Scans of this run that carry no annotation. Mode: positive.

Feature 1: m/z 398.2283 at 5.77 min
55.0562|15%
83.0880|15%
108.0840|4%
126.0953|9%
212.1135|7%
213.1178|5%
272.1360|100%
273.1393|64%
398.2282|12%

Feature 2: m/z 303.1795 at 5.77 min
120.0844|6%
124.0795|18%
148.0803|6%
161.1007|10%
166.0916|10%
180.1073|32%
215.1244|11%
228.1325|8%
243.1563|67%
303.1788|100%

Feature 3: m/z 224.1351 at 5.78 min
58.0671|14%
60.0828|10%
79.0565|21%
91.0569|18%
93.0727|74%
113.9671|11%
119.0526|8%
121.0685|24%
165.0595|40%
224.1347|100%

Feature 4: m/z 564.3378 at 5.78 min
81.0722|16%
93.0728|15%
95.0884|23%
105.0729|17%
107.0889|14%
119.0890|16%
145.1055|17%
159.1217|20%
413.3168|100%
431.3279|80%

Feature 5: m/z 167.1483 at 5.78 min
59.0511|12%
83.0880|16%
84.9623|30%
85.0673|100%
107.0890|21%
109.1045|14%
121.1050|13%
123.1206|71%
149.1372|17%
167.1481|94%

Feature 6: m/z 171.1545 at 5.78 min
55.0562|24%
72.0466|94%
83.0881|31%
89.0736|84%
100.1156|4%
130.9709|4%
171.1544|100%

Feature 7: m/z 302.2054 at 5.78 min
97.0678|42%
99.0470|53%
101.0625|27%
107.0888|23%
113.0629|22%
125.0997|20%
167.1116|29%
227.1246|30%
243.1564|100%
287.1469|51%

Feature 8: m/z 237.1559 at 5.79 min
95.0884|12%
109.1044|8%
119.0890|15%
123.0840|27%
135.1209|15%
137.1003|44%
159.1218|36%
161.1010|17%
177.1331|22%
179.1120|100%

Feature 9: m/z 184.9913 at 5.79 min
69.0720|27%
81.0724|20%
83.0880|17%
85.0674|33%
109.1045|29%
114.9598|26%
116.9755|70%
117.9833|82%
123.1206|100%
167.1482|22%

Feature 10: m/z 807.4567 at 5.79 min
124.0795|9%
180.1074|100%
272.1375|9%
285.1670|13%
303.1797|14%
305.1950|6%
343.1750|19%
344.1830|30%
593.3497|9%
595.3669|6%

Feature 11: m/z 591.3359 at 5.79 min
136.0798|17%
164.0755|16%
180.1071|5%
211.1292|6%
225.1452|5%
343.1751|100%
466.2488|5%
591.3347|46%

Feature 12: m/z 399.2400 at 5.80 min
83.0880|13%
107.0523|67%
108.0840|69%
150.0960|27%
168.1069|100%
214.1290|23%
274.1518|52%
275.1828|16%
293.1945|39%
399.2392|41%

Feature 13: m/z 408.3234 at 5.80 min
81.0723|14%
95.0883|14%
99.0470|12%
105.0730|11%
107.0888|16%
119.0891|16%
159.1216|13%
213.1705|15%
355.2735|100%
373.2847|57%

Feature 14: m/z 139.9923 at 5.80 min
57.9367|19%
58.0671|14%
78.9859|5%
83.0632|6%
106.9906|5%
116.9754|100%

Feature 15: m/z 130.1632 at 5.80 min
57.0719|10%
74.0258|10%
74.0987|10%
78.0010|6%
84.0833|5%
85.0673|2%
87.0067|33%
88.1147|49%
113.9671|5%
130.1630|100%

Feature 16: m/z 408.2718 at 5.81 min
81.0723|13%
93.0727|10%
95.0883|14%
105.0730|12%
119.0890|13%
133.1052|11%
145.1056|14%
159.1214|11%
355.2734|100%
373.2835|52%

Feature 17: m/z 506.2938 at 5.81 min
81.0724|12%
95.0884|12%
105.0730|13%
107.0887|13%
119.0893|13%
145.1057|11%
159.1216|14%
213.1696|11%
355.2733|100%
373.2843|90%

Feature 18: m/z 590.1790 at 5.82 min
84.0540|4%
93.0727|4%
100.8946|4%
299.1500|4%
343.1734|7%
456.2414|4%
471.1419|12%
472.1464|29%
531.1621|39%
590.1777|100%

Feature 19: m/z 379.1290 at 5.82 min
107.0525|23%
141.0220|4%
147.0491|6%
153.0228|11%
165.0233|100%
183.0344|32%
273.0836|20%
285.0848|31%
379.1279|34%

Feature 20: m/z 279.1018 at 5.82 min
67.0563|5%
81.0722|6%
95.0884|4%
124.0908|4%
149.0280|37%
173.0562|5%
201.0524|21%
204.0500|3%
219.0635|36%
279.1017|100%

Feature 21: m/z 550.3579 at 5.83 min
81.0724|21%
95.0883|16%
107.0888|17%
109.1045|19%
119.0892|15%
145.1055|23%
159.1215|18%
381.3262|60%
399.3374|88%
417.3484|100%

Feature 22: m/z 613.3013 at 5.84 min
126.0258|75%
199.1542|16%
209.1389|29%
227.1498|18%
319.2517|23%
337.2623|36%
462.2809|100%
480.2923|56%
498.3033|43%
516.3137|21%

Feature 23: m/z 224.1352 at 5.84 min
58.0671|15%
60.0828|10%
79.0566|24%
91.0569|20%
93.0727|66%
113.9671|7%
119.0529|7%
121.0685|22%
165.0598|31%
224.1348|100%

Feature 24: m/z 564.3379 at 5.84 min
81.0724|19%
93.0728|12%
95.0883|18%
105.0732|12%
119.0891|16%
133.1053|12%
145.1054|20%
159.1218|18%
413.3173|100%
431.3278|73%

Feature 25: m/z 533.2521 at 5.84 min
84.0470|42%
88.0420|20%
91.0570|9%
119.0892|9%
126.0261|20%
130.0538|100%
162.0267|9%
462.2809|35%
480.2928|14%
533.2510|18%

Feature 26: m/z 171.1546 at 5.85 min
55.0561|24%
72.0466|94%
83.0879|32%
89.0736|100%
89.9426|5%
100.1153|4%
111.0841|5%
148.9817|7%
171.1544|97%

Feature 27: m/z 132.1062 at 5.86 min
69.0721|4%
86.0990|100%
88.0069|35%
89.0047|21%
97.0125|17%
98.0101|9%
115.9676|6%

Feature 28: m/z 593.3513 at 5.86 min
136.0799|11%
164.0758|12%
211.1294|14%
212.1371|9%
225.1453|12%
285.1683|33%
343.1753|56%
344.1827|100%
468.2634|13%
593.3505|88%

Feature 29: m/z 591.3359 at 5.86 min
136.0800|17%
164.0756|17%
180.1071|5%
211.1294|6%
225.1454|7%
283.1525|4%
343.1753|100%
466.2472|6%
467.2560|4%
591.3349|44%

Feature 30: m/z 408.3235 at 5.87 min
81.0724|14%
95.0885|14%
105.0734|13%
107.0886|10%
119.0892|11%
133.1054|12%
145.1058|11%
159.1218|12%
355.2737|100%
373.2853|43%

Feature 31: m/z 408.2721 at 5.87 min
81.0723|16%
95.0884|15%
105.0732|13%
107.0888|12%
119.0893|11%
145.1055|12%
159.1216|12%
213.1702|12%
355.2739|100%
373.2844|49%

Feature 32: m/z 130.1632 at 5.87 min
57.0718|9%
74.0259|9%
74.0987|11%
78.0012|5%
84.0834|5%
87.0067|13%
88.1147|50%
113.9674|3%
130.1630|100%

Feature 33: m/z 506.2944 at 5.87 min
81.0723|12%
105.0729|14%
107.0887|13%
119.0892|13%
133.1052|12%
145.1057|14%
159.1218|13%
213.1699|12%
355.2736|100%
373.2845|90%

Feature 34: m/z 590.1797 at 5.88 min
67.0564|6%
95.0885|6%
285.2820|6%
343.1759|12%
425.6756|7%
464.2321|7%
471.1414|15%
472.1490|22%
531.1620|36%
590.1789|100%

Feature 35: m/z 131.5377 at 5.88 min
69.0721|5%
86.0990|100%
88.0070|44%
97.0126|20%
115.9676|7%

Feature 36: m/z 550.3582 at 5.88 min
81.0724|22%
95.0884|17%
107.0889|20%
109.1046|26%
119.0891|15%
145.1056|25%
159.1216|19%
381.3262|100%
399.3374|92%
417.3484|62%

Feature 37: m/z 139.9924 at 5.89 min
57.9368|22%
58.0671|18%
83.0628|9%
98.9639|9%
116.9754|100%

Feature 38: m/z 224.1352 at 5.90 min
58.0671|14%
60.0828|8%
79.0566|24%
91.0570|17%
93.0728|73%
113.9671|9%
119.0529|6%
121.0685|25%
165.0597|36%
224.1348|100%

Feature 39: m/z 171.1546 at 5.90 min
55.0562|19%
72.0466|100%
83.0879|30%
89.0736|82%
89.9425|5%
111.0836|5%
125.1004|4%
148.9817|4%
171.1543|94%

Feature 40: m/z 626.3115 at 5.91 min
67.0563|7%
70.0309|12%
79.0565|13%
81.0721|9%
88.0420|100%
91.0568|11%
117.0732|9%
145.0651|16%
480.2386|8%
626.3118|12%

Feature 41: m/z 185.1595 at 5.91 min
57.0355|31%
81.0722|13%
109.1045|18%
114.9598|35%
115.9675|19%
116.9754|85%
117.9833|100%
123.1205|43%
132.9709|11%
161.9745|19%

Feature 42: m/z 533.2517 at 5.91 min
81.0723|17%
84.0470|32%
88.0419|21%
95.0886|16%
126.0260|30%
130.0538|100%
337.2615|16%
462.2810|69%
480.2916|26%
533.2510|18%

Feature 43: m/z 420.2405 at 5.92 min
57.0719|15%
71.0877|32%
81.0723|12%
130.0692|40%
149.0278|31%
166.0915|63%
180.1070|14%
291.1790|13%
295.1529|100%
402.2397|13%

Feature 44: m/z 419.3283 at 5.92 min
55.0457|5%
57.0719|52%
71.0878|100%
85.1038|48%
93.0100|6%
95.0885|8%
122.9050|7%
127.1524|7%
149.0279|89%
295.1522|11%

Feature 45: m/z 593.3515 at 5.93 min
136.0798|12%
164.0756|12%
180.1075|10%
211.1293|13%
225.1451|13%
285.1681|35%
343.1752|54%
344.1825|100%
468.2627|14%
593.3502|90%

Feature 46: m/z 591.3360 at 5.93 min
136.0799|18%
164.0755|20%
180.1076|5%
211.1292|6%
225.1451|7%
343.1753|100%
466.2488|6%
591.3347|46%

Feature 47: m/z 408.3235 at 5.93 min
81.0723|11%
93.0727|10%
95.0884|11%
105.0730|14%
107.0888|13%
119.0892|16%
145.1057|9%
159.1216|13%
355.2733|100%
373.2850|52%

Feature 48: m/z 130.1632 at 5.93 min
57.0719|8%
74.0258|11%
74.0987|9%
78.0012|3%
84.0834|4%
86.0989|2%
87.0067|11%
88.1147|45%
113.9673|3%
130.1630|100%

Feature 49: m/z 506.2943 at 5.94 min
81.0724|10%
95.0884|11%
105.0730|10%
107.0888|11%
119.0892|11%
133.1050|12%
145.1056|11%
159.1221|11%
355.2734|100%
373.2844|82%

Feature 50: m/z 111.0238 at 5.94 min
57.9368|4%
70.0673|7%
79.0013|5%
88.0069|100%
93.0475|5%
97.0125|62%

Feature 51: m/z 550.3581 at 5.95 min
81.0723|24%
105.0729|22%
107.0891|23%
109.1045|34%
119.0890|23%
145.1052|27%
159.1215|24%
381.3261|88%
399.3367|100%
417.3479|72%

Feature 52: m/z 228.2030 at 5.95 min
55.0561|38%
67.0564|57%
69.0720|24%
81.0723|60%
83.0879|37%
95.0884|100%
109.1046|53%
118.9711|28%
119.9790|40%
175.1537|40%

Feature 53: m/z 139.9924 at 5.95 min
57.9369|32%
58.0670|16%
59.9187|5%
64.8917|6%
83.0627|7%
90.8838|6%
100.8819|6%
116.9755|100%
118.1001|6%
131.8235|7%

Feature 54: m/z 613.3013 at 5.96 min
126.0258|66%
199.1543|14%
209.1388|23%
227.1500|17%
319.2518|19%
337.2624|38%
462.2811|100%
480.2918|58%
498.3026|39%
516.3134|19%

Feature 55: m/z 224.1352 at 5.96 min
58.0671|13%
60.0828|10%
79.0566|23%
91.0569|18%
93.0727|64%
113.9672|9%
119.0528|9%
121.0685|24%
165.0596|37%
224.1348|100%

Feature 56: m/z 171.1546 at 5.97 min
55.0561|22%
72.0466|93%
83.0881|29%
89.0736|100%
148.9810|6%
171.1543|94%

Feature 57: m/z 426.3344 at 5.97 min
81.0724|10%
93.0727|10%
95.0886|9%
105.0731|12%
107.0890|12%
119.0893|13%
133.1055|14%
159.1216|13%
355.2737|100%
373.2843|66%

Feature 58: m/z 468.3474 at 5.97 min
81.0723|16%
93.0726|19%
95.0885|22%
105.0732|13%
107.0890|11%
119.0891|16%
121.1050|12%
341.2567|14%
405.2755|100%
423.2868|68%

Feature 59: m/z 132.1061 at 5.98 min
86.0990|100%
88.0069|40%
89.0046|25%
97.0124|15%
98.0102|10%
115.9677|8%

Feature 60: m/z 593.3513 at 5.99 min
136.0800|14%
164.0755|14%
180.1073|22%
211.1291|15%
271.1526|12%
285.1680|38%
343.1751|52%
344.1825|100%
468.2621|13%
593.3503|88%

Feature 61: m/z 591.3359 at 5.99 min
136.0798|18%
164.0756|18%
180.1073|6%
211.1293|7%
225.1453|6%
283.1530|4%
299.1487|7%
343.1752|100%
466.2475|8%
591.3347|42%

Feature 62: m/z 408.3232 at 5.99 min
81.0723|12%
95.0885|12%
105.0728|15%
107.0885|13%
119.0893|13%
145.1057|10%
159.1215|12%
213.1696|12%
355.2738|100%
373.2846|57%

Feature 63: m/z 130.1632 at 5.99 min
57.0718|10%
74.0259|9%
74.0987|12%
78.0011|5%
84.0833|4%
87.0067|23%
88.1147|51%
113.9675|4%
130.1631|100%

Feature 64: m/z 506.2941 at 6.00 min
81.0724|11%
95.0883|10%
105.0732|11%
107.0888|11%
119.0893|12%
145.1056|12%
159.1214|10%
213.1704|11%
355.2735|100%
373.2845|84%

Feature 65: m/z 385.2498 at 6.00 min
67.0563|8%
81.0726|7%
91.0571|7%
95.0884|6%
105.0726|7%
173.1015|9%
207.1229|6%
216.1204|10%
367.2368|10%
385.2489|100%

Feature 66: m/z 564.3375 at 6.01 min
81.0723|16%
95.0884|14%
105.0731|17%
107.0887|13%
121.1050|12%
145.1055|16%
159.1216|17%
171.1222|12%
413.3169|100%
431.3278|74%

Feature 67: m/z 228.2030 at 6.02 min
55.0562|33%
67.0564|46%
69.0720|21%
81.0723|45%
83.0880|35%
95.0884|100%
97.1041|20%
109.1045|53%
175.1534|41%
193.1646|25%

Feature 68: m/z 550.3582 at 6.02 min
81.0724|27%
95.0884|24%
107.0889|27%
109.1046|27%
119.0891|26%
145.1053|23%
157.1059|23%
381.3261|79%
399.3374|100%
417.3478|69%

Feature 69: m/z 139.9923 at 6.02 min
57.9368|21%
58.0670|13%
79.9641|5%
83.0629|6%
116.9755|100%

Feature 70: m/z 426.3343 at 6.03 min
81.0724|8%
95.0885|9%
105.0733|9%
107.0887|10%
133.1053|9%
145.1057|10%
159.1215|8%
199.1541|8%
355.2734|100%
373.2846|58%

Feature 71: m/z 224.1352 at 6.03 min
58.0671|13%
60.0828|8%
79.0566|20%
91.0569|15%
93.0727|59%
113.9671|11%
119.0528|8%
121.0685|20%
165.0596|35%
224.1348|100%

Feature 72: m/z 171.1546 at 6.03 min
55.0562|19%
72.0466|100%
83.0881|31%
89.0736|87%
171.1543|93%

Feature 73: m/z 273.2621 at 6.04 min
67.0563|17%
81.0724|17%
83.0881|14%
95.0884|39%
97.1041|9%
109.1044|15%
175.1534|28%
193.1646|24%
211.1756|13%
228.2027|100%

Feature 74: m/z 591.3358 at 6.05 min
136.0798|18%
164.0756|20%
180.1073|11%
211.1293|8%
225.1457|7%
283.1524|5%
299.1471|7%
343.1752|100%
466.2468|10%
591.3348|46%

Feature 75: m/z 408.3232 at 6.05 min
81.0723|14%
93.0729|11%
95.0885|13%
105.0733|11%
107.0886|10%
119.0891|15%
159.1218|9%
213.1698|9%
355.2735|100%
373.2843|47%

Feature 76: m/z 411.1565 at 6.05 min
107.0524|100%
141.0590|8%
153.0597|12%
167.0388|7%
179.0395|15%
181.0550|7%
193.0553|18%
287.0996|22%
299.1001|24%
305.1113|9%

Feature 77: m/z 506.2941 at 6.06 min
81.0724|12%
93.0729|9%
105.0731|11%
107.0889|13%
119.0893|10%
145.1057|12%
159.1216|11%
213.1702|11%
355.2734|100%
373.2844|91%

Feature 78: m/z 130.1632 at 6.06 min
57.0717|9%
74.0258|11%
74.0988|9%
84.0833|4%
87.0066|20%
88.1148|50%
96.0122|3%
113.9673|4%
130.1630|100%

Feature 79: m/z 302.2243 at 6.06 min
57.0719|21%
67.0564|24%
69.0721|23%
81.0724|41%
95.0885|43%
109.1046|31%
165.1689|40%
240.2394|100%
241.2428|93%
285.1969|39%

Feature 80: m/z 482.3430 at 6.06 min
75.0286|100%
81.0723|6%
92.0558|21%
95.0885|7%
105.0737|6%
107.0889|8%
159.1222|5%
428.3099|10%
446.3224|18%
464.3337|8%

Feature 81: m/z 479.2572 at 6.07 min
71.0149|47%
81.0724|49%
95.0884|43%
109.1044|47%
126.0259|73%
149.1008|34%
178.0223|100%
206.0183|70%
224.0293|52%
248.0299|41%

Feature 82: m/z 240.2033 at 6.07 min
67.0563|38%
79.0566|23%
81.0724|64%
93.0728|21%
95.0884|100%
107.0888|19%
109.1045|26%
121.1050|37%
223.1758|29%
240.2038|21%

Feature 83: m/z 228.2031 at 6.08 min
55.0562|41%
67.0564|55%
69.0720|25%
81.0724|59%
83.0880|44%
95.0884|100%
109.1046|63%
119.9787|25%
175.1536|57%
193.1651|29%

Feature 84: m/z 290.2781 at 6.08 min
56.0515|10%
57.0719|9%
58.0671|7%
71.0877|4%
74.0623|9%
88.0784|30%
118.0898|5%
122.0850|6%
242.2551|38%
290.2776|100%

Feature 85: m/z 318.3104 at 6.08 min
55.0561|4%
57.0718|7%
70.0674|13%
71.0877|4%
88.0785|18%
97.0677|6%
102.0946|13%
113.0629|4%
256.2711|40%
318.3096|100%

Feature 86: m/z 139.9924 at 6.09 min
57.9369|26%
57.9392|4%
58.0671|15%
75.9479|6%
83.0628|6%
116.9755|100%

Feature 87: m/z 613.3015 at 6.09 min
126.0259|71%
199.1546|14%
209.1390|22%
227.1497|17%
319.2512|18%
337.2625|33%
462.2815|100%
480.2920|58%
498.3038|44%
516.3146|17%

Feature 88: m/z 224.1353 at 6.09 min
58.0671|14%
60.0828|8%
79.0566|20%
91.0570|19%
93.0727|71%
113.9671|10%
119.0528|9%
121.0686|26%
165.0597|37%
224.1349|100%

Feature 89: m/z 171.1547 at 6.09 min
55.0562|20%
72.0466|100%
83.0880|27%
89.0736|88%
171.1544|93%

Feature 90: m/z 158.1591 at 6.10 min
55.9364|3%
57.0719|20%
86.0992|3%
102.0945|47%
112.1155|5%
158.1588|100%

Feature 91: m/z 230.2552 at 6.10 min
57.0719|21%
62.0621|14%
71.0879|8%
109.0682|5%
121.9769|7%
137.1000|5%
165.9677|8%
195.1445|6%
212.2448|6%
230.2551|100%

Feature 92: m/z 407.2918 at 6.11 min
67.0564|28%
81.0722|43%
93.0726|58%
95.0884|77%
105.0732|32%
107.0888|39%
121.1050|29%
343.2730|36%
353.2577|84%
407.2907|100%

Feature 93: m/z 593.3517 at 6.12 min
124.0795|21%
136.0798|6%
138.0955|7%
164.0755|6%
180.1073|100%
303.1793|52%
343.1752|8%
344.1827|12%
468.2628|9%
593.3500|8%

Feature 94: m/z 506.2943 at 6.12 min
81.0723|11%
95.0884|12%
105.0732|12%
107.0887|12%
119.0892|12%
145.1054|11%
159.1217|12%
213.1702|13%
355.2733|100%
373.2843|81%

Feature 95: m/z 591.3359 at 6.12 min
136.0798|18%
164.0756|16%
180.1073|16%
211.1292|7%
225.1459|7%
301.1642|4%
343.1753|100%
466.2473|8%
591.3356|44%

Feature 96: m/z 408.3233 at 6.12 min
81.0723|16%
93.0726|18%
95.0884|16%
105.0732|14%
107.0888|17%
119.0893|12%
133.1052|13%
354.2615|13%
355.2735|100%
373.2842|46%

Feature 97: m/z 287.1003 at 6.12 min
67.0200|5%
91.0568|7%
119.0526|24%
147.0486|58%
167.0390|100%
287.0998|91%

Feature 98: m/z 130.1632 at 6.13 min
57.0719|8%
74.0260|9%
74.0987|10%
78.0011|7%
84.0832|5%
87.0067|29%
88.1148|59%
113.9674|7%
130.1630|100%

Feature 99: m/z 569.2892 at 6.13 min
67.0564|10%
79.0566|12%
81.0723|9%
88.0420|100%
91.0569|16%
93.0727|9%
105.0731|10%
117.0734|8%
480.2373|13%
569.2883|20%

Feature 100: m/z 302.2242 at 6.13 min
55.0562|26%
67.0563|51%
69.0720|31%
81.0723|83%
95.0883|74%
109.1044|59%
165.1688|100%
189.1692|61%
207.1805|50%
285.1971|42%

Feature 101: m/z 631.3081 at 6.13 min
100.8923|6%
143.8860|5%
157.9134|5%
187.1334|5%
271.1007|5%
296.9435|6%
329.1353|22%
335.2636|5%
341.1355|30%
631.3078|100%

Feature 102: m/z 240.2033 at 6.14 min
55.0561|18%
67.0562|46%
79.0565|19%
81.0723|53%
93.0726|20%
95.0884|100%
109.1046|22%
121.1051|26%
223.1764|29%
240.2031|21%

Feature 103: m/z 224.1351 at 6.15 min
58.0671|14%
60.0828|8%
79.0566|24%
91.0570|19%
93.0727|70%
113.9667|9%
119.0527|9%
121.0684|29%
165.0597|41%
224.1347|100%

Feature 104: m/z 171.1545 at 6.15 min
55.0562|19%
72.0466|91%
83.0879|25%
89.0736|73%
100.1148|4%
111.0835|4%
171.1542|100%

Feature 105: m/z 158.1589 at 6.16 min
57.0718|22%
102.0944|46%
158.1587|100%

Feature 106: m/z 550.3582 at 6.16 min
81.0724|31%
93.0726|21%
95.0884|24%
107.0885|33%
109.1045|31%
145.1052|35%
159.1218|26%
381.3258|90%
399.3378|100%
417.3484|87%

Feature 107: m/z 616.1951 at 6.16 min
126.0257|7%
202.0896|10%
313.1616|10%
325.1604|4%
463.2851|4%
464.2824|4%
497.1549|12%
498.1657|23%
557.1792|35%
616.1946|100%

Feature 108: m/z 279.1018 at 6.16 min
57.0718|3%
67.0562|2%
95.0521|2%
95.0881|3%
121.0333|2%
149.0278|45%
173.0567|5%
201.0521|27%
219.0635|44%
279.1015|100%

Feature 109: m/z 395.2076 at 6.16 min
107.0523|44%
134.0643|10%
152.0750|10%
201.1445|11%
229.1401|55%
271.1529|8%
273.1305|7%
288.1549|13%
289.1627|100%
395.2070|76%

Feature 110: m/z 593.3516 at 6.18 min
124.0795|21%
136.0798|4%
138.0956|6%
164.0754|5%
180.1073|100%
303.1792|50%
343.1751|6%
344.1828|7%
468.2629|8%

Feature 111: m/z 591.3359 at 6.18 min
136.0799|17%
164.0756|19%
180.1073|22%
211.1293|6%
225.1452|8%
301.1637|5%
303.1785|7%
343.1753|100%
466.2479|6%
591.3353|46%

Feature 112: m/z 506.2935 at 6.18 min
81.0723|13%
93.0726|9%
95.0883|12%
105.0730|13%
107.0887|15%
119.0891|11%
133.1052|9%
145.1059|10%
355.2733|100%
373.2842|87%

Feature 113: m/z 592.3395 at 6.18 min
124.0795|15%
136.0799|29%
164.0755|27%
180.1073|75%
211.1288|9%
303.1796|29%
343.1750|100%
344.1789|61%
468.2616|14%
592.3378|42%

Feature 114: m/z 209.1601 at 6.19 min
57.0718|20%
68.9992|4%
83.0516|2%
83.0877|2%
107.0887|2%
111.0837|2%
125.1001|4%
153.0954|12%
181.1638|2%
209.1599|100%

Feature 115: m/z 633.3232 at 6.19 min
186.1526|4%
192.7846|4%
279.6996|4%
292.2066|3%
303.7603|3%
329.1355|32%
331.1524|10%
341.1366|29%
343.1504|12%
633.3231|100%

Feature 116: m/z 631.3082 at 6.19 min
329.1361|30%
340.9284|3%
341.1363|28%
506.2245|5%
562.2250|3%
631.3087|100%

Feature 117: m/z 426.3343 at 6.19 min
95.0884|10%
105.0729|12%
107.0888|10%
119.0893|14%
145.1056|11%
147.1211|11%
159.1217|13%
213.1700|11%
355.2733|100%
373.2845|62%

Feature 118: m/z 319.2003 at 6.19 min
93.0726|8%
137.1004|13%
149.1006|16%
165.0960|100%
177.0966|11%
189.0968|12%
203.1129|27%
283.1773|24%
301.1886|31%
319.2001|15%

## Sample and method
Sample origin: Mus musculus
Instrument: Q Exactive
Study: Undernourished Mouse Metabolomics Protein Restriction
